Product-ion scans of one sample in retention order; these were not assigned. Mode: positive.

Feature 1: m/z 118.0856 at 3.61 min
118.0333 [160]
118.0861 [999]

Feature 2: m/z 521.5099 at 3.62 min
321.9212 [251]
321.9713 [284]
382.8338 [399]
387.1316 [299]
421.8507 [257]
446.8458 [248]
450.8333 [195]
452.9470 [230]
468.8378 [234]
473.8135 [278]
480.4844 [225]
498.4888 [999]
507.4960 [866]
508.0076 [567]
508.5016 [609]
510.4966 [260]
516.5125 [405]
520.0097 [254]

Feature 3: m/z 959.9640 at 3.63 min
315.0799 [56]
630.8105 [72]
721.6898 [68]
802.8931 [56]
803.7646 [127]
804.6046 [93]
806.7308 [79]
815.1131 [143]
824.7003 [141]
829.6655 [96]
857.1343 [72]
864.8607 [143]
867.6045 [93]
883.0951 [62]
909.2467 [67]
940.9720 [65]
958.3082 [66]
959.9744 [999]

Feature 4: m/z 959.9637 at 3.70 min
101.9508 [37]
395.4839 [89]
412.8640 [72]
546.3779 [219]
654.6849 [99]
658.9753 [93]
666.3228 [60]
669.9608 [183]
674.1519 [84]
791.3860 [137]
792.7272 [94]
806.2225 [31]
844.6779 [70]
880.6229 [50]
881.0754 [152]
925.6506 [127]
958.0139 [44]
959.9694 [999]

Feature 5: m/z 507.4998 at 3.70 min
232.9247 [244]
303.8903 [267]
320.9307 [443]
344.3654 [312]
344.9438 [302]
391.3591 [408]
414.8669 [340]
429.3731 [273]
433.4794 [376]
435.5060 [299]
437.9406 [395]
446.8662 [280]
451.5040 [289]
452.7864 [308]
455.8204 [254]
492.0131 [299]
498.4895 [719]
507.4979 [999]

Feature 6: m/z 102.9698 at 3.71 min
84.9591 [999]
88.0234 [211]
97.0264 [244]
102.9678 [209]

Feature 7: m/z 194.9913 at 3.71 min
107.0496 [277]
109.9495 [200]
140.9636 [277]
158.9805 [126]
176.9829 [999]
177.9787 [420]
178.1176 [245]
194.9929 [594]

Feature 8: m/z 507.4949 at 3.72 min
191.0670 [186]
229.9276 [210]
258.9645 [155]
285.0736 [148]
319.9334 [150]
334.3525 [153]
336.8253 [234]
353.0996 [141]
424.4933 [177]
433.9077 [168]
435.7804 [142]
442.9994 [170]
452.8193 [146]
454.9260 [237]
457.9378 [141]
489.8191 [163]
498.4908 [446]
507.4955 [999]

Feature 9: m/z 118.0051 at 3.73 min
101.0007 [449]
106.6201 [367]
115.5041 [999]

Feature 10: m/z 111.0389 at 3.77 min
79.0164 [443]
88.0230 [999]
97.0070 [356]
97.0268 [773]
108.0166 [430]
108.9577 [317]

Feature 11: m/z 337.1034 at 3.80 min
250.9315 [163]
254.8939 [183]
255.8751 [227]
267.9553 [247]
302.9319 [207]
307.1441 [232]
310.8700 [165]
311.9958 [27]
315.9601 [91]
317.3783 [52]
321.0699 [289]
335.1933 [222]
337.1020 [999]

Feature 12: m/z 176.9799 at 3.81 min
102.0631 [256]
133.9800 [305]
141.9621 [197]
150.1460 [41]
153.9818 [249]
156.9695 [293]
158.9695 [215]
176.9805 [999]

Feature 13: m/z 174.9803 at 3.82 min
132.0326 [39]
132.1028 [135]
135.0448 [135]
140.9625 [91]
156.9617 [88]
174.9815 [999]

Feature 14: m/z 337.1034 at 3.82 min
253.9226 [81]
255.0990 [118]
272.9184 [76]
278.9050 [59]
283.9062 [130]
284.8880 [93]
289.3282 [58]
299.1913 [101]
302.1334 [114]
306.9756 [156]
307.1521 [86]
316.9442 [120]
328.9476 [99]
329.8869 [105]
335.1815 [56]
335.2549 [42]
337.1027 [999]

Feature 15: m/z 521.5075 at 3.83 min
83.0219 [204]
210.1508 [143]
270.8785 [179]
289.8576 [157]
304.8741 [192]
322.4014 [151]
359.8119 [212]
371.7967 [208]
388.8478 [151]
395.4844 [273]
417.8434 [234]
429.8227 [226]
451.4916 [202]
480.9267 [198]
498.4955 [232]
507.4978 [999]
508.0080 [259]
516.4932 [314]

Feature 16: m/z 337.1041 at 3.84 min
263.1922 [48]
277.2072 [75]
278.8775 [108]
279.0625 [65]
280.9412 [112]
285.8818 [109]
292.9267 [117]
297.8999 [66]
303.0834 [83]
307.1412 [112]
318.8833 [53]
320.6614 [29]
330.9259 [76]
333.2730 [55]
335.2351 [93]
337.1036 [999]

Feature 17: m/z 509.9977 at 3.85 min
303.1836 [255]
336.4034 [335]
373.0165 [203]
395.4805 [692]
404.4827 [200]
404.8598 [247]
419.1201 [241]
419.8426 [305]
431.9098 [184]
445.0089 [184]
446.8648 [266]
448.3019 [187]
451.4900 [233]
476.8657 [274]
488.7963 [176]
498.4807 [263]
507.4877 [999]
508.0115 [230]

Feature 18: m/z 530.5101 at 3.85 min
84.0547 [502]
256.9058 [391]
313.3355 [400]
321.9453 [424]
337.8716 [451]
352.8268 [290]
369.0422 [285]
387.8477 [359]
440.7960 [336]
443.3338 [451]
444.7931 [262]
473.4193 [276]
474.8787 [331]
494.8135 [364]
507.5053 [999]
509.4915 [304]
511.8256 [387]
519.0057 [262]

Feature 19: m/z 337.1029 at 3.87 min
149.1277 [98]
242.9145 [20]
252.8811 [63]
258.9601 [44]
274.8772 [41]
279.1171 [76]
301.1086 [59]
308.9129 [62]
310.9101 [93]
314.8927 [137]
320.8863 [69]
323.3712 [86]
326.9184 [114]
335.2181 [60]
335.2527 [140]
337.1048 [999]

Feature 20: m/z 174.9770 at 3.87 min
126.8619 [90]
139.9681 [177]
167.0406 [177]
174.9731 [999]

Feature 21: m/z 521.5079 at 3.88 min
95.0099 [196]
366.8585 [180]
397.3510 [194]
428.8361 [176]
439.5027 [247]
440.8620 [227]
444.8422 [251]
455.8263 [245]
476.3258 [216]
487.4715 [294]
498.4967 [445]
504.0896 [236]
507.0240 [180]
507.4962 [999]
508.0058 [440]
508.5188 [349]
509.9398 [276]
519.0231 [178]

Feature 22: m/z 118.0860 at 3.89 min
118.0406 [185]
118.0847 [999]
118.1334 [165]

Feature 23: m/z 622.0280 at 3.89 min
148.9943 [102]
289.9410 [83]
291.9356 [94]
307.9647 [106]
332.8410 [97]
371.9701 [86]
376.9117 [152]
389.8507 [140]
392.8276 [119]
439.3527 [106]
444.7695 [110]
460.3242 [110]
477.9752 [124]
506.2792 [93]
529.9379 [119]
562.8052 [116]
611.7480 [90]
622.0333 [999]

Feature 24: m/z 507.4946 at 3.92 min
119.0011 [141]
200.9972 [208]
229.9149 [181]
259.9088 [139]
259.9332 [139]
278.8578 [191]
308.1564 [194]
326.0083 [164]
341.9355 [168]
350.4045 [179]
358.8585 [177]
376.8840 [164]
418.7975 [166]
477.8569 [185]
480.4784 [156]
489.4963 [206]
498.4893 [410]
507.4942 [999]

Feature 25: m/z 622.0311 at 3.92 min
209.0401 [85]
247.9307 [89]
263.0041 [73]
338.9939 [93]
352.8553 [83]
393.9753 [205]
413.9678 [95]
414.8487 [77]
428.8379 [91]
444.8070 [95]
446.8799 [73]
507.9203 [84]
539.9987 [126]
558.0161 [104]
560.9690 [72]
564.8362 [121]
565.7252 [70]
622.0229 [999]

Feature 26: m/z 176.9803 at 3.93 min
115.9524 [170]
116.0024 [233]
141.9644 [408]
142.0155 [381]
158.0029 [435]
159.9668 [909]
167.0370 [457]
176.9806 [999]

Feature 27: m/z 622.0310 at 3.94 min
115.1395 [65]
177.1091 [77]
286.0043 [76]
293.8187 [64]
297.0773 [76]
337.1100 [61]
361.8912 [78]
376.8117 [76]
379.8790 [92]
428.8554 [70]
433.9871 [70]
446.8584 [113]
455.9907 [160]
510.7856 [65]
539.3235 [107]
540.0018 [90]
576.8078 [76]
622.0303 [999]

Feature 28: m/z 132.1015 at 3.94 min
113.9631 [999]
132.1011 [437]

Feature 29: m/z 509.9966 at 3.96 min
167.1838 [126]
207.0978 [101]
224.0195 [97]
297.9247 [81]
369.8671 [108]
372.9835 [85]
402.7817 [97]
433.9760 [91]
438.9291 [164]
442.6999 [108]
454.9393 [86]
467.0727 [92]
477.8199 [106]
480.9795 [91]
485.9737 [99]
498.4967 [340]
507.4937 [999]
508.0086 [222]

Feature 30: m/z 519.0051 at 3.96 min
323.8552 [252]
325.7163 [164]
340.9192 [228]
372.3835 [259]
407.8154 [182]
426.8446 [213]
430.4510 [175]
451.4908 [332]
453.2639 [315]
454.5434 [221]
465.8290 [166]
481.8052 [175]
485.9065 [266]
498.5094 [490]
499.9873 [179]
506.7865 [264]
507.3354 [186]
507.5012 [999]

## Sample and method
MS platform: maXis
Method: C18 reverse phase, ESI positive, maXis
Run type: blank
Project: Shiseido skin samples
Accession: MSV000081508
